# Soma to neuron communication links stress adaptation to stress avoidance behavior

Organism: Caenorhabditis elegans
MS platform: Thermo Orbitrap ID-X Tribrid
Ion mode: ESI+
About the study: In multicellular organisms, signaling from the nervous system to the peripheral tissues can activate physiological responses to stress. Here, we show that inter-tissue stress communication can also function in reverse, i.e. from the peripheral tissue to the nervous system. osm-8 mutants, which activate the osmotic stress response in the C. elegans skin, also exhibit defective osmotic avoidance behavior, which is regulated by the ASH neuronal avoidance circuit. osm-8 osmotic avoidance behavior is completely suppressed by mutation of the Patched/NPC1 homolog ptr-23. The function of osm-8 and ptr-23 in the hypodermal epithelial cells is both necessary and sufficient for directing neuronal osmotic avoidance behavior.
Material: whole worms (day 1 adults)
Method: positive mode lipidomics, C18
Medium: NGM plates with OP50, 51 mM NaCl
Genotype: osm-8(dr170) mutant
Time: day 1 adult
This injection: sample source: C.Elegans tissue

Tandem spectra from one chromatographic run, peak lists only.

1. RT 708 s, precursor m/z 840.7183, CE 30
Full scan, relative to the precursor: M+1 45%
99.747 (203)
126.123 (192)
129.538 (234)
138.400 (207)
184.073 (1000)
488.914 (194)

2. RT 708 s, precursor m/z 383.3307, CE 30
77.145 (240)
83.642 (222)
247.243 (241)
259.391 (264)
278.009 (229)
383.330 (1000)

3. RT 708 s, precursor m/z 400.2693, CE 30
61.059 (1000)
176.522 (887)

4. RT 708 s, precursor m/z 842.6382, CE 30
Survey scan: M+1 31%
132.811 (164)
184.073 (1000)
233.832 (127)
659.038 (160)

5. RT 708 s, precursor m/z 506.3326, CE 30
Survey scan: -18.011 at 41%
54.757 (810)
65.851 (919)
78.643 (774)
137.291 (1000)
255.993 (796)

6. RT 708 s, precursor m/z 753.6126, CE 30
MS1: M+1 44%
86.096 (24)
125.000 (12)
184.073 (1000)
185.076 (11)
753.612 (19)

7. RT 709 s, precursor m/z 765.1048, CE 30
86.096 (84)
125.000 (32)
146.982 (249)
184.052 (33)
184.073 (1000)
184.105 (19)
185.077 (45)
234.112 (16)
294.894 (16)
464.314 (34)
474.295 (19)
484.484 (19)
511.388 (97)
570.551 (72)
571.544 (27)
592.530 (138)
593.535 (45)
623.502 (28)
716.517 (74)
717.526 (40)
753.623 (28)

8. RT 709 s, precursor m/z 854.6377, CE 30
184.073 (1000)
417.061 (81)
511.381 (90)
712.400 (83)
796.601 (102)

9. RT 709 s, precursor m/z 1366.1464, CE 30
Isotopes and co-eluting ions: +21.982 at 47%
154.144 (393)
154.924 (414)
173.964 (438)
184.074 (1000)
202.145 (359)
250.281 (413)
253.234 (379)
256.987 (378)
303.160 (358)
305.832 (387)
346.298 (367)
421.182 (356)
449.134 (382)
554.419 (349)
586.516 (477)
608.651 (387)
624.925 (394)
683.061 (369)
758.690 (362)
766.481 (400)
893.716 (394)
1018.614 (412)
1046.812 (355)
1107.739 (356)
1125.830 (412)
1189.779 (402)
1239.348 (394)
1269.141 (393)

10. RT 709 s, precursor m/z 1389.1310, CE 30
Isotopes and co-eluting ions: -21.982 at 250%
297.854 (985)
427.510 (1000)
440.950 (904)
804.316 (903)

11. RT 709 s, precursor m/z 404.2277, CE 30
88.112 (1000)
128.401 (910)
227.994 (816)
264.882 (829)

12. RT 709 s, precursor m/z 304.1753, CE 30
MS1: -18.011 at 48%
77.654 (823)
149.754 (840)
196.521 (1000)
199.226 (855)

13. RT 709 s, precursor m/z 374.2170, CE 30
88.445 (921)
276.768 (1000)

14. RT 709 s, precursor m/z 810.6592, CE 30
86.096 (31)
125.000 (17)
184.073 (1000)
185.077 (72)
186.078 (23)

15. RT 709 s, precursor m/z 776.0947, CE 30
86.096 (202)
95.085 (22)
109.101 (14)
121.101 (11)
146.982 (1000)
147.985 (15)
225.220 (21)
272.296 (19)
427.221 (13)
464.314 (10)
474.296 (33)
570.547 (240)
571.550 (106)
592.529 (520)
593.532 (216)
716.521 (271)
717.524 (128)

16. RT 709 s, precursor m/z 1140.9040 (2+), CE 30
184.073 (1000)
185.077 (39)
242.137 (25)
262.539 (34)
464.311 (41)
511.394 (142)
570.548 (74)
592.529 (183)
593.531 (52)
716.525 (152)
717.528 (45)
753.611 (186)
754.620 (37)
775.593 (316)
776.599 (94)
1506.236 (42)

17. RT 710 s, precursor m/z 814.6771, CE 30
118.973 (224)
184.073 (1000)
235.129 (207)
319.130 (226)

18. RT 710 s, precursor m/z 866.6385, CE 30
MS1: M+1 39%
184.073 (1000)
556.023 (128)

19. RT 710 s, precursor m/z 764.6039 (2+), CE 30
184.052 (36)
184.073 (1000)
185.077 (34)
314.288 (14)
464.313 (34)
511.390 (81)
570.549 (76)
571.550 (27)
592.529 (141)
593.531 (44)
716.519 (132)
717.521 (26)
735.035 (18)
753.617 (77)
754.611 (22)
775.593 (238)
776.596 (65)
1185.655 (19)

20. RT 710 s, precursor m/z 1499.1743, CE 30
184.073 (1000)
185.076 (19)
198.089 (19)
746.568 (60)
753.613 (61)
1499.173 (15)

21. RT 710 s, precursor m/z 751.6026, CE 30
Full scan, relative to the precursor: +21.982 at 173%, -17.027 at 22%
86.096 (24)
125.000 (14)
184.073 (1000)

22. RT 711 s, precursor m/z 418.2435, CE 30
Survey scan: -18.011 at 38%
88.112 (1000)
122.863 (761)
163.050 (987)
184.889 (856)
319.322 (849)
384.311 (935)

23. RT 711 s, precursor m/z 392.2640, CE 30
57.070 (80)
121.849 (64)
149.023 (1000)
150.027 (337)
167.034 (141)
295.199 (61)

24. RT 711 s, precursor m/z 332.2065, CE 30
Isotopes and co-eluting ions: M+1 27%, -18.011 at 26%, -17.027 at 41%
62.901 (831)
75.579 (829)
220.544 (884)
279.886 (1000)

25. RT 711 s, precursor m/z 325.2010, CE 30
53.483 (909)
97.825 (908)
112.853 (928)
129.159 (865)
139.556 (1000)
147.281 (923)

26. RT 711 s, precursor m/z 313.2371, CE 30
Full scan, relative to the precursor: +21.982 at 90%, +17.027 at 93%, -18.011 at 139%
57.856 (849)
193.510 (1000)
254.882 (972)

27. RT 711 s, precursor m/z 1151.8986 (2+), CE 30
165.092 (61)
184.072 (45)
340.480 (48)
570.551 (157)
571.543 (50)
592.530 (634)
593.531 (206)
716.521 (605)
717.529 (273)
774.588 (57)
775.595 (1000)
776.600 (412)
777.598 (79)
1178.651 (58)
1198.107 (52)
1528.233 (54)

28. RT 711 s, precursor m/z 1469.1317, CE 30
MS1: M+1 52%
184.073 (1000)
349.408 (110)
983.261 (100)

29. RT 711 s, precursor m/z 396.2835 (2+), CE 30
131.870 (468)
135.852 (401)
237.028 (502)
328.257 (818)
346.265 (774)
464.316 (1000)

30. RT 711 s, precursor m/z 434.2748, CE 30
88.112 (1000)
91.094 (651)
99.073 (650)
136.924 (709)
200.023 (642)

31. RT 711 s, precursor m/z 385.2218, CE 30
70.444 (717)
70.608 (749)
72.187 (728)
109.065 (1000)
159.453 (745)
171.482 (789)
307.821 (746)

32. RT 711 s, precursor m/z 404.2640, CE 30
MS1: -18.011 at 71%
88.112 (1000)
91.997 (716)
114.976 (722)
210.990 (849)

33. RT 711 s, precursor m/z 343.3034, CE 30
72.971 (886)
73.078 (793)
117.935 (989)
123.115 (817)
194.999 (1000)
235.025 (854)

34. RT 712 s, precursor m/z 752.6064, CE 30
86.096 (27)
125.000 (13)
184.073 (1000)

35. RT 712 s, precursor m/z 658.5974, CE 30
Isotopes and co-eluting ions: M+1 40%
71.385 (363)
89.060 (1000)
126.927 (421)
133.086 (919)
164.262 (398)
188.401 (365)
301.529 (455)

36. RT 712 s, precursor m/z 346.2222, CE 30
51.580 (988)
54.586 (1000)
63.707 (802)
121.708 (936)
123.364 (834)

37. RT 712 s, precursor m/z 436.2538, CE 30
134.133 (994)
149.023 (1000)
163.192 (752)
183.223 (826)
430.116 (896)

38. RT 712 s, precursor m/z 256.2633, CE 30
93.978 (181)
107.896 (198)
239.933 (179)
256.263 (1000)

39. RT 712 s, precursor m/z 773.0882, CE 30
86.096 (38)
125.000 (18)
184.073 (1000)
185.077 (37)
464.314 (10)
511.389 (11)

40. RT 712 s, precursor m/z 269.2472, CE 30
70.362 (914)
77.678 (1000)
131.408 (857)
165.646 (869)

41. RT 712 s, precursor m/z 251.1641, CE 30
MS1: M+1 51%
65.282 (909)
73.159 (1000)
74.801 (962)

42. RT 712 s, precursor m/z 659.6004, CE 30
76.061 (732)
80.455 (813)
80.680 (892)
197.460 (832)
279.359 (1000)

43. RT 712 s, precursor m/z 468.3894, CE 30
78.886 (665)
89.060 (773)
101.865 (664)
101.902 (770)
101.944 (685)
133.086 (1000)
135.177 (683)
143.946 (745)
219.914 (698)

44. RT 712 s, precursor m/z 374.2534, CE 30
66.671 (1000)
100.299 (871)
102.858 (917)
130.013 (876)
137.802 (897)
155.168 (882)

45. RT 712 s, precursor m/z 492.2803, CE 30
59.463 (902)
78.214 (814)
117.213 (1000)
240.014 (962)

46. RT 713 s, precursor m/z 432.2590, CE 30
92.679 (805)
93.557 (1000)
94.056 (840)
132.660 (831)
151.575 (843)
182.008 (864)

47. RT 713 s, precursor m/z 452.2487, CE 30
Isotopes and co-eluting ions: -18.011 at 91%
52.943 (551)
75.098 (584)
89.060 (617)
101.042 (540)
239.148 (1000)
305.821 (610)
430.516 (698)

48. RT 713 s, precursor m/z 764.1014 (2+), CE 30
184.052 (41)
184.073 (1000)
387.049 (28)
407.540 (34)
434.556 (30)
464.313 (70)
509.288 (30)
511.388 (95)
570.548 (74)
591.523 (36)
592.527 (218)
593.522 (39)
716.523 (115)
717.503 (34)
753.617 (124)
775.596 (252)
776.583 (50)
1076.458 (29)
1223.820 (30)

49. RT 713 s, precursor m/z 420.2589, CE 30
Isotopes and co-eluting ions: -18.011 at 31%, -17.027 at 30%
54.342 (961)
63.059 (912)
63.492 (876)
68.541 (1000)
81.620 (912)
294.090 (945)
370.512 (887)

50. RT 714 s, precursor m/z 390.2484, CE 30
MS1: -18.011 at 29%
130.036 (157)
149.023 (1000)
158.687 (129)
307.573 (133)
354.202 (151)

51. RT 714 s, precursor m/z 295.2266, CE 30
85.132 (974)
118.333 (1000)
